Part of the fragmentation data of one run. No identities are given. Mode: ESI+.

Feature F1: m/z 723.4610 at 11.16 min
[723.4658,100]  [714.5452,5]  [710.1769,5]  [704.8469,3]  [681.4037,4]  [675.4031,4]  [666.5156,3]  [609.0004,4]  [605.7531,3]  [583.3784,14]  [570.8726,10]  [550.8906,4]  [446.1439,5]  [385.1811,4]  [262.1174,6]  [159.1423,3]

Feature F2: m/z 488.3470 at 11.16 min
[471.3426,39]  [471.3017,42]  [447.2763,34]  [446.2368,36]  [444.2194,44]  [414.3048,51]  [400.2277,34]  [366.7980,34]  [341.2549,34]  [301.0936,34]  [281.1878,51]  [263.1722,53]  [221.1250,37]  [209.0129,100]  [161.9612,44]  [159.0835,47]  [127.0703,37]  [73.0293,37]

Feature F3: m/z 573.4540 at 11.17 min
[513.4625,23]  [485.3962,38]  [479.3181,20]  [470.2498,21]  [385.2472,25]  [331.2224,20]  [299.1283,26]  [293.2224,20]  [293.2075,30]  [292.2087,100]  [292.1969,94]  [249.2004,28]  [249.1875,21]  [247.0504,19]  [237.0210,27]  [233.0439,22]  [188.1055,75]  [112.8974,23]

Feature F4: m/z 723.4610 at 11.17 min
[714.9064,48]  [678.9731,37]  [652.4462,37]  [623.4260,41]  [561.3475,41]  [560.3434,43]  [537.2677,39]  [534.6610,50]  [515.7879,44]  [491.3452,100]  [451.2564,63]  [330.1662,87]  [317.2183,37]  [313.1433,48]  [205.1460,48]  [151.1109,33]  [105.0663,52]  [64.9820,100]

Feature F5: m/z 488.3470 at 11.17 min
[471.3723,49]  [469.8757,51]  [468.0127,43]  [441.3568,87]  [428.2147,47]  [420.2865,51]  [420.1255,47]  [375.0591,40]  [365.1912,40]  [365.1326,47]  [357.1664,47]  [353.1960,77]  [341.2693,40]  [341.2579,43]  [278.7315,43]  [277.1421,64]  [175.1301,55]  [95.0859,100]

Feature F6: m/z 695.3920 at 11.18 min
[689.0806,26]  [685.4391,100]  [683.6560,28]  [641.4236,30]  [608.5595,37]  [591.3376,49]  [565.9646,35]  [565.1777,28]  [544.3453,32]  [531.1776,27]  [518.9276,30]  [462.0548,26]  [444.2372,34]  [379.2110,41]  [330.8210,24]  [283.1496,24]  [266.1812,51]  [185.0887,44]

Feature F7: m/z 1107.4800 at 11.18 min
[1090.9982,100]  [1064.4922,67]  [1063.4468,50]  [1063.3866,58]  [1061.3649,61]  [1025.2242,64]  [1015.3252,56]  [937.4874,69]  [926.8520,58]  [877.3968,56]  [872.0804,50]  [707.1891,78]  [630.9354,53]  [494.8874,58]  [488.5473,67]  [425.0063,86]

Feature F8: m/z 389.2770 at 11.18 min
[389.2733,100]  [349.2540,65]  [349.2246,35]  [348.2320,43]  [331.2646,40]  [290.2275,46]  [262.2533,43]  [215.1100,37]  [207.1264,77]  [184.9818,37]  [157.9671,37]  [151.0825,96]  [149.0333,37]  [149.0232,35]  [120.9994,39]  [114.0089,43]  [97.1027,59]  [83.0856,39]

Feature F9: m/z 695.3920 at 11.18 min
[695.3972,100]  [677.5087,7]  [671.1922,12]  [647.4586,7]  [615.0140,9]  [608.1787,6]  [605.1721,6]  [568.2676,8]  [524.1920,6]  [495.2258,7]  [462.8416,7]  [377.2291,6]  [370.0487,8]  [331.2100,6]  [325.1882,28]  [313.1962,7]  [173.0818,6]  [131.0881,6]

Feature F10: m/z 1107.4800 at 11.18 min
[1103.4618,57]  [1088.5559,33]  [1083.0750,43]  [1071.5309,33]  [1069.4982,39]  [1062.3837,37]  [1016.0873,46]  [969.3976,100]  [782.8957,44]  [578.2177,33]

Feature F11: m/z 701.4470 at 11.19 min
[701.4506,100]  [695.1603,3]  [672.8188,6]  [665.3481,3]  [664.9567,3]  [661.2494,4]  [658.9265,10]  [652.2784,3]  [628.2886,3]  [541.7660,4]  [517.2269,3]  [475.8134,3]  [447.1845,3]  [391.1183,4]  [363.4288,4]  [239.1526,4]  [221.1443,3]  [89.0563,3]

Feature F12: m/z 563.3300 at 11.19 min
[517.3046,26]  [506.2949,23]  [441.8082,100]  [414.2065,33]  [391.1556,28]  [383.8571,29]  [367.1509,44]  [337.1848,71]  [332.8926,30]  [279.1638,26]  [239.1760,29]  [224.2421,45]  [202.0830,24]  [196.1411,26]  [191.0248,26]  [178.0840,27]  [156.1055,35]  [131.0878,22]

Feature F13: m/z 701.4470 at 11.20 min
[701.4474,100]  [658.3783,6]  [613.3853,5]  [603.1599,19]  [567.4155,5]  [520.1661,8]  [503.3207,7]  [446.3717,6]  [390.0580,6]  [386.2499,8]  [385.1773,7]  [361.0345,7]  [289.1536,5]  [226.7931,9]  [173.1213,5]  [133.0937,6]  [117.0904,5]  [89.0628,8]

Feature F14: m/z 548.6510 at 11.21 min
[539.8076,50]  [531.2435,55]  [527.5905,88]  [508.3434,46]  [508.3011,39]  [503.2820,36]  [491.1415,46]  [473.2754,61]  [472.2325,39]  [468.1316,36]  [455.3784,36]  [445.9466,36]  [409.1686,37]  [376.3354,100]  [331.1581,37]  [315.1686,55]  [233.0685,36]  [133.0901,50]

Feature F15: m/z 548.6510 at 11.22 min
[520.6631,76]  [502.3312,79]  [467.1248,82]  [467.0383,71]  [437.1584,79]  [431.3184,84]  [429.1910,100]  [426.2914,68]  [336.2524,68]  [267.1650,53]  [259.0958,55]  [249.1247,68]  [248.1070,76]  [205.1055,63]  [175.0907,74]  [161.0928,61]  [144.9848,55]  [96.9232,53]

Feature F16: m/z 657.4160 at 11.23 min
[657.4238,100]  [611.3215,2]  [597.2540,3]  [585.4337,2]  [560.0363,3]  [525.3860,2]  [510.8214,3]  [459.2991,3]  [423.2800,3]  [386.8809,2]  [384.2415,5]  [294.8045,4]  [271.2585,3]  [252.1500,2]  [229.2068,5]  [208.1301,2]  [177.1162,3]  [103.0730,2]

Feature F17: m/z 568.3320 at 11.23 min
[560.5804,51]  [557.3000,54]  [495.3260,100]  [479.2723,54]  [391.0370,56]  [385.1682,74]  [355.0738,72]  [354.1751,77]  [346.8017,51]  [345.2579,77]  [345.2357,46]  [323.1720,54]  [271.1530,51]  [178.0919,51]  [175.1310,49]  [159.1150,49]  [117.0935,56]  [89.0570,46]

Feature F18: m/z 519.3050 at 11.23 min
[501.3331,8]  [478.3696,9]  [397.1374,100]  [395.8825,14]  [359.2278,22]  [320.2197,12]  [316.1847,19]  [311.0247,9]  [285.0092,9]  [281.2007,11]  [244.8462,8]  [244.1041,8]  [239.0068,8]  [218.0588,8]  [184.0584,8]  [175.1535,11]  [154.0780,12]  [131.0703,10]

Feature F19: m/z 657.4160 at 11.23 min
[609.4150,37]  [597.3116,47]  [573.9944,43]  [568.0164,40]  [502.1867,47]  [462.1511,77]  [442.8050,37]  [442.3129,30]  [431.7712,30]  [369.7779,30]  [303.2320,29]  [281.1976,29]  [269.1710,57]  [262.9401,29]  [249.1173,39]  [210.1456,47]  [208.1421,70]  [117.0928,100]

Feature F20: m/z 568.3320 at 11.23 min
[527.2725,57]  [488.8194,59]  [445.7971,64]  [394.1634,55]  [386.2007,75]  [385.1784,100]  [384.1736,66]  [352.1521,52]  [317.2094,52]  [292.1655,57]  [281.8393,68]  [261.9312,75]  [247.1213,61]  [232.1641,52]  [170.1253,50]  [145.1039,52]  [132.0925,61]  [107.9643,89]

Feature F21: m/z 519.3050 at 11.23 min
[479.2615,10]  [458.4377,11]  [438.1641,33]  [433.3670,10]  [400.2549,11]  [398.1516,19]  [397.1432,100]  [395.1217,17]  [385.2465,11]  [380.3763,10]  [299.0415,20]  [273.1372,12]  [240.1976,15]  [229.0478,13]  [218.0673,13]  [168.0730,17]  [143.1046,10]  [143.0851,10]

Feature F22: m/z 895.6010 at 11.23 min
[895.6041,100]  [861.2351,2]  [828.8867,2]  [826.3264,2]  [816.8586,2]  [814.9095,2]  [795.4314,2]  [736.8643,2]  [679.4371,4]  [675.8324,2]  [622.9531,3]  [570.3163,2]  [519.3251,3]  [469.1364,2]  [393.2804,2]  [309.2895,2]

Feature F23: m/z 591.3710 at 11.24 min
[575.4384,58]  [569.8297,58]  [569.3362,47]  [546.3710,44]  [533.3501,47]  [496.3788,47]  [475.7231,44]  [443.3375,47]  [408.8549,44]  [401.1612,40]  [399.2293,47]  [327.1879,100]  [235.1801,40]  [226.0964,53]  [223.1451,51]  [133.0804,49]  [131.1064,67]  [117.0964,40]

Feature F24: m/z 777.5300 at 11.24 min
[777.5365,100]  [764.4536,5]  [758.1453,3]  [750.8019,3]  [738.4517,2]  [738.4215,2]  [738.1502,2]  [732.3661,3]  [693.4455,2]  [529.3256,2]  [510.9984,3]  [495.3328,6]  [460.9564,3]  [350.8855,2]  [343.1656,2]  [309.2810,3]  [181.1133,5]  [101.0569,2]

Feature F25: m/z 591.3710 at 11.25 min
[578.3063,83]  [544.2661,100]  [488.7090,67]  [487.3351,67]  [478.3148,100]  [462.7553,67]  [460.3915,70]  [442.7720,70]  [411.7544,73]  [397.2912,67]  [386.2111,83]  [342.8436,70]  [340.1411,83]  [334.2643,87]  [306.0796,83]  [233.1466,83]  [225.0279,77]  [145.1278,77]

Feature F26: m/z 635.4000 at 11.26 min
[608.4012,43]  [603.5947,37]  [593.3303,53]  [565.6371,44]  [518.9949,70]  [462.2091,39]  [421.0608,100]  [401.3906,66]  [380.7611,51]  [379.1877,61]  [355.2329,37]  [270.9456,93]  [178.1181,77]  [175.1351,54]  [165.0922,54]  [144.0791,60]  [117.1000,92]  [117.0938,69]

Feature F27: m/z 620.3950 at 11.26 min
[581.3336,77]  [578.2902,100]  [577.3618,67]  [562.1849,80]  [558.4655,80]  [519.8621,67]  [489.3416,93]  [446.1937,67]  [426.1692,63]  [400.7952,60]  [289.2257,73]  [278.1650,67]  [260.1024,70]  [233.1753,90]  [198.8603,60]  [194.1976,70]  [177.1245,67]  [140.0688,77]

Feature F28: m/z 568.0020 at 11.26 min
[560.8490,40]  [550.3359,100]  [527.3184,81]  [509.2798,50]  [486.1631,50]  [481.0830,42]  [437.3225,90]  [431.2773,38]  [401.1422,37]  [385.1834,58]  [374.7159,67]  [367.1676,44]  [341.1900,35]  [296.2722,38]  [283.2120,42]  [265.1868,77]  [134.1080,56]  [117.0905,69]

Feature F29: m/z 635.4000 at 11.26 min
[617.2244,39]  [608.3974,43]  [595.3655,36]  [582.6934,50]  [576.4675,36]  [574.4014,45]  [547.0161,100]  [521.9635,36]  [516.1741,36]  [431.0002,61]  [405.8293,36]  [400.1613,43]  [381.1699,57]  [369.1811,45]  [364.2553,45]  [360.0294,41]  [296.1713,39]  [262.1974,36]

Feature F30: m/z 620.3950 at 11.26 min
[620.3946,100]  [618.3585,5]  [617.8401,5]  [598.0479,7]  [589.3816,6]  [585.3353,4]  [493.3339,4]  [390.0571,4]  [375.3909,4]  [347.0458,5]  [317.1598,5]  [306.0488,4]  [305.0999,7]  [264.9778,4]  [226.2110,7]  [205.9227,6]  [173.1218,4]  [119.0610,4]

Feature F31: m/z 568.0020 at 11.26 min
[566.0754,58]  [551.3148,47]  [549.9449,47]  [527.1735,46]  [513.1456,36]  [484.2844,61]  [459.2738,39]  [428.1503,49]  [368.1711,34]  [321.1451,39]  [305.1975,34]  [301.0751,49]  [297.2873,34]  [285.0908,36]  [276.2346,100]  [161.1339,46]  [137.1051,54]  [123.9407,34]

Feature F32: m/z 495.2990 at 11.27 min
[451.3133,18]  [450.7736,21]  [445.7959,39]  [445.2862,100]  [364.3530,17]  [356.1479,41]  [301.1400,29]  [298.1978,22]  [278.1979,34]  [202.8770,26]  [183.0952,20]  [175.1393,29]  [173.0611,18]  [155.0871,25]  [139.9199,20]  [133.0923,25]  [103.0448,23]  [89.0654,48]

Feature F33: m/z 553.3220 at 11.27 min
[553.3181,100]  [539.2823,29]  [475.4207,31]  [412.3640,31]  [408.3320,59]  [401.1517,38]  [381.0982,24]  [363.1882,38]  [360.2321,51]  [346.9892,29]  [337.2496,43]  [334.1380,82]  [321.0669,31]  [285.1058,27]  [262.0980,27]  [233.1196,24]  [230.1143,24]  [230.0761,35]

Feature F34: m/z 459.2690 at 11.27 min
[432.2338,45]  [419.2394,100]  [419.1697,38]  [401.3354,36]  [396.1596,38]  [377.2597,36]  [376.2560,55]  [350.4078,36]  [341.2789,36]  [293.2155,35]  [290.0883,35]  [273.1589,36]  [261.1334,36]  [246.0291,36]  [241.1459,60]  [192.9338,38]  [130.0878,80]  [86.9536,55]

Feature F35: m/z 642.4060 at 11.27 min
[602.9476,87]  [596.3465,97]  [581.8793,72]  [528.5101,54]  [526.3303,85]  [522.9598,97]  [518.9431,64]  [438.7257,54]  [438.2180,64]  [434.8761,59]  [429.2523,54]  [397.2558,69]  [330.1273,64]  [309.1355,59]  [291.1942,59]  [219.0168,62]  [117.0940,100]  [111.0380,56]

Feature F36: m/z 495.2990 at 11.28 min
[477.2615,68]  [475.9649,90]  [459.2602,79]  [415.2109,55]  [371.2376,55]  [368.3392,55]  [335.2225,68]  [314.8761,100]  [308.2153,55]  [300.9731,53]  [255.1210,66]  [205.1910,55]  [199.0431,58]  [182.1517,53]  [107.0833,53]  [97.0412,66]  [89.0631,53]  [80.9564,82]

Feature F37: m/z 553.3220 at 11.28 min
[519.3818,43]  [409.8376,74]  [385.1740,50]  [368.3545,72]  [359.2081,70]  [351.1457,100]  [349.1918,46]  [344.0404,39]  [338.7906,59]  [327.1307,39]  [303.0147,41]  [285.2388,52]  [282.3236,39]  [240.0850,52]  [173.1511,50]  [165.1062,50]  [161.1305,43]  [157.0860,46]

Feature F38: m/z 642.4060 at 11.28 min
[626.1658,34]  [617.7200,37]  [610.3954,79]  [601.3454,32]  [574.1294,41]  [562.3156,37]  [467.3670,32]  [454.0742,31]  [443.2334,35]  [432.9501,43]  [402.2473,35]  [385.1708,35]  [377.7403,79]  [372.1889,41]  [332.2305,35]  [307.2222,100]  [147.1026,59]  [113.1420,56]

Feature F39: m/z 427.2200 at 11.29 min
[386.1834,13]  [315.1612,3]  [302.1547,5]  [302.1414,19]  [301.1401,100]  [231.1278,3]  [226.1737,8]  [224.9633,4]  [190.1156,3]  [189.0163,24]  [177.1725,4]  [171.0091,13]  [170.9990,4]  [136.1348,4]  [127.1127,10]  [126.0983,2]  [116.0574,2]  [107.9703,3]

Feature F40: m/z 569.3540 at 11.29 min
[558.7026,23]  [523.8044,22]  [513.3275,36]  [503.2395,23]  [439.1492,23]  [437.2854,34]  [401.2148,34]  [371.2217,22]  [335.8297,24]  [300.2355,51]  [291.1609,25]  [287.1285,100]  [267.1069,24]  [221.1393,55]  [195.1152,26]  [177.1088,23]  [135.0841,35]  [115.0787,21]

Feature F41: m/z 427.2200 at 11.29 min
[387.2192,5]  [387.1801,5]  [383.2522,2]  [325.2585,4]  [309.1373,2]  [302.1452,9]  [301.1412,100]  [248.0534,3]  [245.2220,2]  [213.1859,2]  [190.0224,3]  [189.0188,37]  [171.0067,6]  [127.1145,8]  [125.0486,3]

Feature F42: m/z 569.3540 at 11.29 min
[553.3555,60]  [551.2042,48]  [522.2043,55]  [500.9209,48]  [497.3214,50]  [449.2727,48]  [440.2759,79]  [368.9991,52]  [364.0434,52]  [301.1165,48]  [287.0946,50]  [233.1685,48]  [198.8740,60]  [117.0952,48]  [116.0883,100]  [115.9619,50]  [114.8936,64]  [87.0481,55]

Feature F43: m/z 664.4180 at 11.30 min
[647.3771,43]  [627.3337,31]  [625.3271,29]  [625.0073,35]  [621.8767,46]  [601.4038,53]  [580.8220,31]  [565.1293,31]  [497.3219,49]  [473.8595,29]  [464.9006,31]  [445.1632,28]  [341.1258,28]  [334.2442,50]  [308.8543,29]  [292.1986,41]  [277.0466,100]  [217.1730,31]

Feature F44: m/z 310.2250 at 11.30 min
[281.1056,19]  [270.2794,100]  [265.1675,14]  [239.1631,16]  [236.1480,14]  [225.1527,13]  [213.1476,13]  [209.1019,18]  [188.9203,13]  [181.0897,13]  [171.1083,13]  [165.0523,26]  [164.9374,17]  [127.0121,14]  [116.0581,13]  [114.0814,22]  [112.9845,14]  [105.0703,15]

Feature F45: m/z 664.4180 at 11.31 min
[646.1376,15]  [635.9286,18]  [627.3913,100]  [623.1691,15]  [617.3977,16]  [613.9156,16]  [515.4996,15]  [483.2476,17]  [437.0152,16]  [413.2589,40]  [410.8658,19]  [389.1771,18]  [379.8494,19]  [372.8095,15]  [362.2014,15]  [283.0701,17]  [271.1547,15]

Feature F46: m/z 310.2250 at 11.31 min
[278.1060,21]  [270.2911,79]  [270.2793,100]  [269.2450,23]  [267.2969,28]  [253.1801,22]  [237.9957,20]  [221.1585,28]  [195.0596,20]  [181.9250,53]  [181.0923,23]  [158.1609,72]  [123.0483,22]  [123.0348,21]  [109.1088,28]  [88.0775,19]  [71.9530,20]  [57.0736,42]

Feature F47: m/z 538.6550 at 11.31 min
[503.4084,16]  [496.2254,25]  [466.2962,21]  [439.8176,16]  [438.1288,16]  [429.3735,19]  [415.8056,19]  [391.3798,18]  [370.2567,17]  [310.2804,20]  [309.2867,16]  [273.8402,100]  [257.2680,18]  [256.2702,18]  [255.1203,17]  [202.1150,24]  [181.0723,18]  [149.0260,17]

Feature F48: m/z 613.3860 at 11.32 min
[609.7733,51]  [595.3716,34]  [573.0190,89]  [570.0639,100]  [569.3519,45]  [556.3860,31]  [485.8687,37]  [442.3422,33]  [425.1724,30]  [402.2753,37]  [385.1787,58]  [335.1646,33]  [327.1516,45]  [315.1773,34]  [270.2455,33]  [265.0657,40]  [239.1591,62]  [220.1487,52]

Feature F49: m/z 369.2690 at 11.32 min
[328.2603,74]  [310.3151,37]  [290.0935,44]  [263.1580,31]  [250.1527,46]  [244.1839,49]  [244.1738,29]  [239.0900,40]  [229.1622,41]  [224.0660,32]  [221.1821,29]  [215.9927,35]  [205.0660,31]  [194.2100,100]  [171.9931,32]  [136.0530,35]  [125.0163,29]  [80.9493,29]

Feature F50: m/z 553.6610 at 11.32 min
[485.0236,39]  [481.3222,41]  [430.9338,36]  [427.2993,41]  [401.3153,36]  [398.8329,34]  [367.1247,33]  [365.2150,31]  [263.1360,100]  [259.1321,43]  [255.2384,39]  [238.1579,69]  [191.1192,41]  [188.1047,48]  [157.0074,30]  [124.0765,77]  [117.0492,43]  [103.0770,34]

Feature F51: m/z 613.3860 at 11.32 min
[602.8738,31]  [596.4367,30]  [570.2373,62]  [501.3490,30]  [419.3091,29]  [415.2682,85]  [339.0531,43]  [328.1736,29]  [328.1597,31]  [317.1671,40]  [307.1708,34]  [237.1711,34]  [222.1411,38]  [177.1111,30]  [149.0244,48]  [133.0964,100]  [89.0625,69]

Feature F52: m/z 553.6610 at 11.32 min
[537.4839,32]  [514.2189,39]  [450.1933,34]  [449.1685,32]  [405.2112,39]  [387.2937,39]  [386.1213,48]  [355.1519,34]  [313.2674,48]  [313.1493,48]  [289.1657,100]  [273.0762,34]  [255.2341,37]  [203.0509,32]  [196.8798,32]  [149.0280,32]  [134.0711,31]  [100.1126,42]

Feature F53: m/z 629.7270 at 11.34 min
[609.8177,53]  [567.8764,33]  [487.9607,78]  [421.1778,34]  [421.0032,45]  [416.2600,51]  [404.2208,37]  [359.8717,64]  [355.0659,83]  [341.6660,45]  [337.1759,36]  [267.1494,41]  [215.1547,100]  [205.0814,38]  [177.1185,41]  [176.1347,43]  [176.1082,43]  [87.0418,37]

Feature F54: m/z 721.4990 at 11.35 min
[718.9251,45]  [704.5334,45]  [686.2303,48]  [681.4258,59]  [616.2675,43]  [587.3116,57]  [581.4081,45]  [569.2899,64]  [544.9808,64]  [544.3304,55]  [509.2052,55]  [462.1481,68]  [457.0850,100]  [338.0033,45]  [277.0339,66]  [200.8977,48]  [185.1169,43]  [89.0660,77]

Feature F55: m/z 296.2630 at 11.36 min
[256.2645,15]  [215.2194,7]  [214.2186,100]  [150.0796,3]  [116.1098,3]  [102.0918,4]  [97.0751,5]  [95.0881,2]  [80.0635,3]

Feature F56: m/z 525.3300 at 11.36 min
[478.3405,54]  [453.4509,38]  [452.2813,45]  [444.3066,71]  [357.1546,46]  [346.3091,43]  [291.1270,45]  [256.2652,39]  [239.1470,38]  [237.0797,50]  [221.1405,100]  [188.2049,52]  [152.1064,45]  [140.0635,36]  [134.0274,39]  [125.0875,39]  [102.0943,39]  [89.0573,36]

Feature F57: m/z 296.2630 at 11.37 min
[256.2713,14]  [256.2579,7]  [215.2245,8]  [214.2183,100]  [144.1462,4]  [128.1167,2]  [102.0904,5]  [88.0779,4]

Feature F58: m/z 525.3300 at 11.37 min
[485.2739,26]  [467.1035,24]  [466.2906,18]  [465.2493,16]  [412.0943,21]  [403.1288,18]  [241.2206,16]  [235.0388,21]  [226.8773,25]  [221.1357,16]  [203.1021,100]  [147.0743,15]  [133.0882,49]  [117.0909,27]  [115.0779,16]  [107.0809,15]  [101.0598,21]  [89.0609,56]

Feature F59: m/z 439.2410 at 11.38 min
[372.8917,4]  [366.1892,4]  [328.1470,21]  [327.1646,9]  [327.1414,100]  [290.1355,6]  [282.1364,4]  [281.1345,20]  [278.7909,6]  [271.0939,4]  [271.0753,5]  [268.1894,4]  [253.0711,4]  [211.0606,10]  [207.0676,4]  [207.0573,4]  [150.9955,4]  [94.0771,4]

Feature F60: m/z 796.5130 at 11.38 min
[796.5204,100]  [779.9514,12]  [769.4914,11]  [768.5161,6]  [687.9230,6]  [648.3193,6]  [635.8758,5]  [598.2953,4]  [527.1251,5]  [449.2410,6]  [388.2787,4]  [372.7398,5]  [322.9074,5]  [133.0923,12]  [107.9681,4]

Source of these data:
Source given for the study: cover crops
Preparation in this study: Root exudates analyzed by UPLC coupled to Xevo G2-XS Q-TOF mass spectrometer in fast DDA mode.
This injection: material: root exudate
Project: CoverCrop RootExudates LCMS/MS DDA
MassIVE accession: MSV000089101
